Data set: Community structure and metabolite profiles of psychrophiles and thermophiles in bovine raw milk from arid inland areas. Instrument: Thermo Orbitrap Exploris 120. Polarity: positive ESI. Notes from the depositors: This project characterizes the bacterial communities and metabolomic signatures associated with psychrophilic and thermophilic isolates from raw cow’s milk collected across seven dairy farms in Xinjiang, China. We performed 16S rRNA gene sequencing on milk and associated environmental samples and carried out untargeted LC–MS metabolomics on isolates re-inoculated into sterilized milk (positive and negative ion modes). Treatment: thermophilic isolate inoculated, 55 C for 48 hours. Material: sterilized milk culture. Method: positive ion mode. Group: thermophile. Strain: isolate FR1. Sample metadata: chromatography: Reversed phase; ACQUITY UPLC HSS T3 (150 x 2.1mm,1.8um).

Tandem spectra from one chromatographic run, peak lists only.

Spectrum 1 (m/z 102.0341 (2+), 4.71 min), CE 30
msms = {56.965: 200, 58.505: 80, 59.061: 91, 67.510: 136, 70.013: 390, 79.018: 999, 81.521: 118, 88.023: 237, 90.526: 326, 99.531: 67, 102.034: 65}

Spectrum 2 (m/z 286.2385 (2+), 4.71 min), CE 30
msms = {62.060: 201, 102.092: 997, 123.117: 586, 201.616: 188, 240.084: 151, 270.281: 514, 388.307: 999, 389.311: 267}

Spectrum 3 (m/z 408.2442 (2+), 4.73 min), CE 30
msms = {113.964: 251, 123.985: 180, 154.160: 218, 167.975: 248, 169.975: 469, 170.049: 281, 189.943: 243, 228.933: 393, 237.082: 141, 251.948: 157, 280.102: 131, 312.660: 155, 313.659: 233, 321.666: 476, 322.167: 378, 322.664: 999, 323.164: 269, 399.243: 258, 408.246: 504, 490.306: 232, 491.312: 129, 492.305: 152}

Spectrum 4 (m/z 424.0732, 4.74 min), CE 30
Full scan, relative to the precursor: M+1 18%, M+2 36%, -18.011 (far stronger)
msms = {115.016: 427, 141.996: 512, 148.175: 513, 185.963: 452, 250.786: 467, 293.915: 999}

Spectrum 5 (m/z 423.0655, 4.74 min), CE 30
msms = {124.278: 732, 126.165: 804, 143.951: 877, 293.912: 999}

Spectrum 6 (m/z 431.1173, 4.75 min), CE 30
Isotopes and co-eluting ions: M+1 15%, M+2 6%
msms = {107.050: 710, 269.916: 835, 305.913: 999, 374.462: 887}

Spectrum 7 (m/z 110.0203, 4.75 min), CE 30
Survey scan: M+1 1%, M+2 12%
msms = {42.034: 253, 77.999: 404, 87.004: 999, 88.004: 71, 99.014: 52, 110.020: 574}

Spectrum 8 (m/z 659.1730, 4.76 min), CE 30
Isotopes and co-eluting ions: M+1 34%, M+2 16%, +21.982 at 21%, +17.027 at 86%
msms = {134.176: 90, 236.939: 259, 254.949: 769, 272.959: 214, 277.967: 170, 295.974: 105, 318.943: 364, 336.953: 999, 354.909: 94, 354.963: 165, 359.969: 150, 398.902: 101, 416.715: 113, 416.913: 761, 439.928: 105}

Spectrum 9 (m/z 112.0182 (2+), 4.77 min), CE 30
msms = {78.999: 72, 79.498: 94, 79.997: 65, 88.004: 999, 88.503: 373, 89.002: 510, 90.507: 99, 91.006: 46, 91.505: 63, 97.010: 309, 98.008: 179, 99.512: 889, 100.012: 158, 100.510: 423, 108.518: 86, 112.018: 174, 115.965: 115, 117.960: 58, 133.975: 81, 138.980: 59}

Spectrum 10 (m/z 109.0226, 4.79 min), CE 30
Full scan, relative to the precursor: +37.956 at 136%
msms = {42.034: 201, 77.999: 366, 86.007: 92, 87.004: 999, 96.010: 42}

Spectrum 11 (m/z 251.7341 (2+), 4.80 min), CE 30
msms = {57.070: 272, 97.101: 80, 126.513: 77, 147.897: 65, 155.975: 84, 159.127: 174, 179.358: 75, 193.087: 157, 195.671: 999, 196.173: 260, 293.436: 71, 317.249: 76, 373.309: 229, 390.335: 258, 391.340: 98}

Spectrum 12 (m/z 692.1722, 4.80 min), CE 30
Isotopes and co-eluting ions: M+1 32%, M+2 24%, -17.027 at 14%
msms = {89.060: 60, 246.937: 50, 270.922: 71, 275.927: 158, 293.937: 77, 316.954: 198, 332.902: 48, 334.917: 508, 350.912: 106, 352.927: 602, 359.923: 48, 375.944: 390, 376.947: 40, 414.874: 181, 432.885: 999, 433.887: 62, 450.896: 123, 455.901: 536, 456.903: 60, 473.911: 178, 496.927: 43}

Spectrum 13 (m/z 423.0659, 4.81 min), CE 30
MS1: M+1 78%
msms = {52.768: 971, 73.138: 926, 109.344: 999, 246.001: 852, 247.290: 875, 252.662: 939}

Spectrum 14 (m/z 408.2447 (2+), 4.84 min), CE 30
msms = {95.086: 117, 154.159: 205, 169.976: 153, 170.049: 207, 236.084: 144, 237.083: 190, 312.659: 114, 313.160: 126, 313.658: 281, 314.158: 118, 321.665: 733, 322.166: 472, 322.664: 999, 323.164: 363, 323.662: 125, 398.241: 136, 398.742: 181, 399.239: 253, 408.245: 421, 490.305: 259, 491.313: 182, 492.303: 120}

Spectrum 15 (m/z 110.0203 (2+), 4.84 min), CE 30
msms = {77.999: 456, 87.004: 999, 87.505: 55, 88.004: 61, 89.507: 476, 98.512: 532, 99.512: 59, 110.020: 373, 113.964: 295, 131.975: 139, 154.991: 72}

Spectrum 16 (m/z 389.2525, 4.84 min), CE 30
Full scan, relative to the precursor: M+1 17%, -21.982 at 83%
msms = {126.971: 53, 144.982: 91, 179.992: 63, 389.253: 999}

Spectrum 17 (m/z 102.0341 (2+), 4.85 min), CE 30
msms = {56.965: 233, 58.505: 74, 59.061: 131, 67.510: 120, 70.013: 373, 79.018: 999, 81.521: 114, 88.023: 300, 90.526: 402, 99.531: 65, 102.034: 83}

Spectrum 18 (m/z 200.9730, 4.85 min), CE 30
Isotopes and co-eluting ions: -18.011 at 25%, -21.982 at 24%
msms = {52.058: 798, 62.944: 999, 69.975: 684, 95.086: 824}

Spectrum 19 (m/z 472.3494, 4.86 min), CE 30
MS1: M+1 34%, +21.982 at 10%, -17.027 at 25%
msms = {59.049: 999, 89.060: 357, 103.076: 470, 112.106: 229}

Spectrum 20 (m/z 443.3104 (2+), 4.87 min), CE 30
msms = {133.087: 999, 147.104: 917, 208.229: 624, 692.274: 722, 867.801: 738}

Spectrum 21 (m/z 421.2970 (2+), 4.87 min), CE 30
msms = {89.060: 999, 107.047: 308, 107.057: 307, 120.383: 336, 133.087: 687, 144.623: 388, 145.544: 300, 182.329: 362, 279.888: 301}

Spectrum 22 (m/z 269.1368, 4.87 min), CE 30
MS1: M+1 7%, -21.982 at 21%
msms = {72.982: 116, 131.864: 110, 197.115: 128, 269.137: 999}

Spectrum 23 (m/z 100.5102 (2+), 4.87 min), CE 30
msms = {49.375: 47, 55.018: 49, 56.965: 57, 58.505: 67, 59.061: 999, 60.045: 128, 70.013: 65, 76.514: 47, 79.018: 298, 88.023: 69, 90.526: 99, 172.284: 48}

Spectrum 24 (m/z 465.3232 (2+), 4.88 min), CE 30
msms = {101.060: 137, 102.092: 88, 103.076: 247, 110.620: 76, 130.087: 117, 131.071: 84, 133.086: 999, 141.708: 71, 147.103: 277, 177.113: 290, 184.074: 83, 191.128: 135, 202.108: 104, 441.935: 373}

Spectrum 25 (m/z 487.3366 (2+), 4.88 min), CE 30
msms = {133.087: 999, 187.004: 406, 643.388: 562}

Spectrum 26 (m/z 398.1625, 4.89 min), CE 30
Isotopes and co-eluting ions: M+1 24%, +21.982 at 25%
msms = {59.050: 18, 150.128: 16, 176.825: 16, 398.163: 999}

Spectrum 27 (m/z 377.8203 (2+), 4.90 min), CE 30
msms = {84.081: 166, 123.118: 273, 184.134: 376, 206.147: 135, 234.179: 999, 246.834: 116, 296.509: 112, 302.199: 240, 327.230: 166, 434.339: 118, 458.061: 114}

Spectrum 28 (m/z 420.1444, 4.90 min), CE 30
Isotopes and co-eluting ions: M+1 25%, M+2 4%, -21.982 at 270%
msms = {54.512: 34, 89.060: 36, 89.675: 39, 128.310: 33, 182.589: 36, 196.433: 39, 206.676: 32, 420.144: 999}

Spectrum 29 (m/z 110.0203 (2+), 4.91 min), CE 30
msms = {77.999: 445, 87.004: 999, 87.506: 55, 88.004: 63, 89.507: 540, 98.512: 618, 99.014: 46, 99.512: 66, 110.020: 454, 113.964: 283, 131.975: 147, 154.991: 85}

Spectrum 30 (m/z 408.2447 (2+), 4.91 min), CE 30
msms = {113.616: 204, 220.999: 204, 251.953: 188, 312.660: 247, 313.659: 226, 321.665: 999, 322.168: 576, 322.664: 936, 323.164: 368, 323.665: 258, 398.243: 224, 408.243: 300, 638.591: 202}

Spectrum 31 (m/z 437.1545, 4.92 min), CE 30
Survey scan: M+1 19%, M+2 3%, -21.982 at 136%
msms = {180.068: 138, 377.133: 313, 437.154: 999}

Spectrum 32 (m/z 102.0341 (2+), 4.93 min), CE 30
msms = {56.965: 210, 58.505: 76, 59.061: 153, 61.008: 48, 67.510: 127, 70.013: 401, 79.018: 999, 79.520: 43, 81.521: 158, 88.023: 210, 90.526: 344, 99.531: 82, 102.034: 74}

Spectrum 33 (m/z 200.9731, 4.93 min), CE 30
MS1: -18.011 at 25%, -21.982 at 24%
msms = {69.928: 999, 93.961: 904, 129.911: 836}

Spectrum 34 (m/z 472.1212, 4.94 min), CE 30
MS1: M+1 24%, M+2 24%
msms = {54.913: 270, 89.060: 442, 103.039: 481, 202.154: 310, 274.980: 457, 275.929: 863, 277.942: 787, 293.939: 519, 295.954: 455, 318.968: 598, 336.958: 999, 466.483: 284}

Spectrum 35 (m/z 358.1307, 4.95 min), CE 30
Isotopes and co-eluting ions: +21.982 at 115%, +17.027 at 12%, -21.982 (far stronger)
msms = {52.390: 675, 61.639: 788, 69.720: 768, 75.474: 999, 88.053: 892, 141.005: 828, 172.939: 915}

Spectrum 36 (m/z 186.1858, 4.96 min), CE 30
msms = {55.935: 688, 57.070: 652, 69.014: 280, 81.872: 273, 88.022: 429, 91.956: 364, 114.972: 999, 119.950: 333, 119.975: 539, 131.119: 411, 132.103: 851, 137.988: 321, 163.941: 977, 178.824: 317, 181.951: 315}

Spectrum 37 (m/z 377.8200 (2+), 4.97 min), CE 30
msms = {84.081: 237, 96.104: 97, 97.192: 79, 102.092: 326, 106.783: 91, 123.117: 240, 154.453: 98, 234.179: 999, 234.681: 375, 284.186: 208, 287.332: 82, 302.197: 349, 424.305: 133, 672.868: 87}

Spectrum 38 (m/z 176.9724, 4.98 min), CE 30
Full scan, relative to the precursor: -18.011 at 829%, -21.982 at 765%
msms = {40.621: 824, 50.214: 672, 50.635: 925, 62.134: 854, 82.448: 999, 140.192: 897, 159.117: 911}

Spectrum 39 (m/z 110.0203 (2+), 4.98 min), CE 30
msms = {77.999: 420, 87.004: 999, 87.506: 55, 88.004: 54, 89.507: 537, 98.512: 588, 99.014: 49, 99.512: 71, 110.020: 440, 113.964: 276, 131.975: 134, 154.991: 85}

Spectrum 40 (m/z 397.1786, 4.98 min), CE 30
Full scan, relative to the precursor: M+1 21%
msms = {63.971: 32, 150.124: 29, 154.051: 64, 161.908: 33, 168.066: 98, 194.045: 89, 204.065: 32, 208.063: 40, 397.178: 999}

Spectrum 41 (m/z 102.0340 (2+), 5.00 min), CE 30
msms = {56.965: 208, 58.505: 93, 59.061: 180, 60.045: 54, 61.007: 72, 67.510: 108, 70.013: 444, 79.018: 999, 81.521: 120, 88.023: 235, 90.526: 366, 99.531: 75, 102.034: 92}

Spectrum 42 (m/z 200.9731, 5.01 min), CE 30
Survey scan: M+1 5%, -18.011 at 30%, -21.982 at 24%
msms = {76.904: 422, 90.101: 466, 114.971: 493, 131.088: 476, 143.974: 473, 145.102: 999, 149.134: 472, 159.118: 666}

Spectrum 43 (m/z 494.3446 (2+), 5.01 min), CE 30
msms = {133.086: 999, 177.114: 425, 182.876: 403, 428.023: 478, 450.657: 542, 496.703: 402, 596.402: 404, 671.886: 471}

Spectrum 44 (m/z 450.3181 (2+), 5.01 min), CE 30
msms = {97.517: 697, 98.614: 785, 103.076: 813, 108.943: 814, 133.087: 999, 150.235: 859, 178.150: 916, 208.956: 832, 485.718: 979, 632.250: 863, 890.082: 952}

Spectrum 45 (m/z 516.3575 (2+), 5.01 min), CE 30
msms = {133.087: 999, 191.129: 352, 350.786: 289, 443.168: 274, 1016.552: 293}

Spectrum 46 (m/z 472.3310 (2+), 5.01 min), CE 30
msms = {110.799: 433, 114.659: 419, 116.511: 328, 133.087: 999, 160.219: 357, 193.785: 452, 209.545: 339, 933.763: 370}

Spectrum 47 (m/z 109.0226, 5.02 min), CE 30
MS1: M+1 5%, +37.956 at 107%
msms = {42.034: 212, 77.999: 369, 86.007: 104, 87.004: 999}

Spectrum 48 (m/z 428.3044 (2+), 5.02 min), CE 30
msms = {92.428: 807, 124.509: 930, 128.391: 809, 133.086: 886, 133.848: 999, 559.136: 976}

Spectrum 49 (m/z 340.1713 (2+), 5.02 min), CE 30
msms = {91.954: 181, 103.023: 215, 133.102: 558, 147.117: 504, 167.129: 244, 168.589: 255, 170.049: 999, 172.046: 430, 184.157: 233, 195.593: 180, 199.043: 196, 245.596: 315, 263.166: 597, 356.284: 186, 405.693: 189, 481.002: 199}

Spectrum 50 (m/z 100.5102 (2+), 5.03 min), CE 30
msms = {56.965: 46, 59.061: 999, 60.045: 71, 64.193: 41, 70.013: 106, 79.018: 232, 88.024: 76, 90.526: 88, 164.348: 41}

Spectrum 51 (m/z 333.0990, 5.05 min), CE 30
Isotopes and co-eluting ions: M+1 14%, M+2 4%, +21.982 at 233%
msms = {71.086: 481, 73.922: 460, 202.963: 999, 220.974: 936}

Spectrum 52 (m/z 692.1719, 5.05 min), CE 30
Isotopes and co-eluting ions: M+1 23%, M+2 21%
msms = {87.045: 64, 118.861: 70, 270.921: 75, 334.916: 664, 350.912: 192, 352.927: 641, 375.943: 168, 414.874: 203, 426.919: 70, 432.885: 999, 432.959: 49, 450.894: 124, 455.899: 250, 473.913: 104, 625.096: 70}

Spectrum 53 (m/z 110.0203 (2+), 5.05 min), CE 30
msms = {77.999: 451, 87.004: 999, 87.506: 53, 88.004: 63, 89.507: 567, 90.009: 45, 98.512: 632, 99.014: 50, 99.512: 71, 110.020: 531, 113.964: 287, 131.975: 151, 154.991: 88}

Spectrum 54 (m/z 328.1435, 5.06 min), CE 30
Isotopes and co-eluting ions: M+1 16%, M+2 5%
msms = {53.913: 496, 57.070: 999, 71.086: 608, 80.901: 442, 125.993: 451, 180.982: 486}

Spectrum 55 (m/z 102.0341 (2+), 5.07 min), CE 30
msms = {56.965: 192, 58.505: 80, 59.061: 187, 60.044: 59, 61.008: 46, 67.510: 127, 70.013: 333, 79.018: 999, 81.521: 101, 88.023: 283, 90.526: 406, 99.532: 72, 102.034: 91}

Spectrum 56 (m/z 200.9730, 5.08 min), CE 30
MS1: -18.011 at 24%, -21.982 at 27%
msms = {57.070: 362, 60.045: 350, 62.060: 320, 69.070: 317, 74.097: 481, 81.070: 569, 100.076: 269, 102.092: 891, 114.972: 854, 115.980: 318, 135.945: 344, 137.988: 893, 145.050: 509, 145.102: 999, 153.957: 279, 154.043: 699, 156.040: 361, 159.118: 473, 176.971: 325, 177.958: 417, 178.993: 332}

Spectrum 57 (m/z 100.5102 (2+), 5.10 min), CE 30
msms = {59.061: 999, 60.045: 123, 70.013: 89, 79.018: 139, 90.526: 92}

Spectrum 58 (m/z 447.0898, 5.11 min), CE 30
msms = {90.993: 309, 111.093: 283, 152.042: 278, 219.178: 381, 259.199: 326, 293.914: 999, 303.774: 259}

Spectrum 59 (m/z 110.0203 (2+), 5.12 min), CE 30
msms = {77.999: 456, 87.004: 999, 87.506: 54, 88.004: 76, 89.507: 565, 90.008: 44, 98.512: 639, 99.014: 52, 99.512: 81, 110.020: 499, 113.964: 283, 131.975: 143, 154.991: 89}

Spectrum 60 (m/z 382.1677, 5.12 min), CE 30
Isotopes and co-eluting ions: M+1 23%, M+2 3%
msms = {382.167: 999}

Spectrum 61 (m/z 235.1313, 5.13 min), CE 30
msms = {65.064: 52, 66.943: 55, 69.048: 51, 86.097: 999, 106.105: 52, 235.130: 211}

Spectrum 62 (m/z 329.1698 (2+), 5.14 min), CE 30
msms = {81.385: 79, 84.081: 102, 121.007: 101, 170.048: 574, 244.157: 999, 244.660: 217, 245.157: 193, 273.554: 86, 274.217: 394, 320.165: 335, 320.665: 146, 321.165: 156, 326.375: 94, 345.923: 86, 355.077: 86, 470.280: 624, 471.280: 147}

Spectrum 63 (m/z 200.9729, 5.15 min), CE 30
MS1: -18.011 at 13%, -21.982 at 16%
msms = {78.010: 616, 102.092: 720, 114.972: 999, 149.987: 638, 159.118: 870, 173.072: 792}
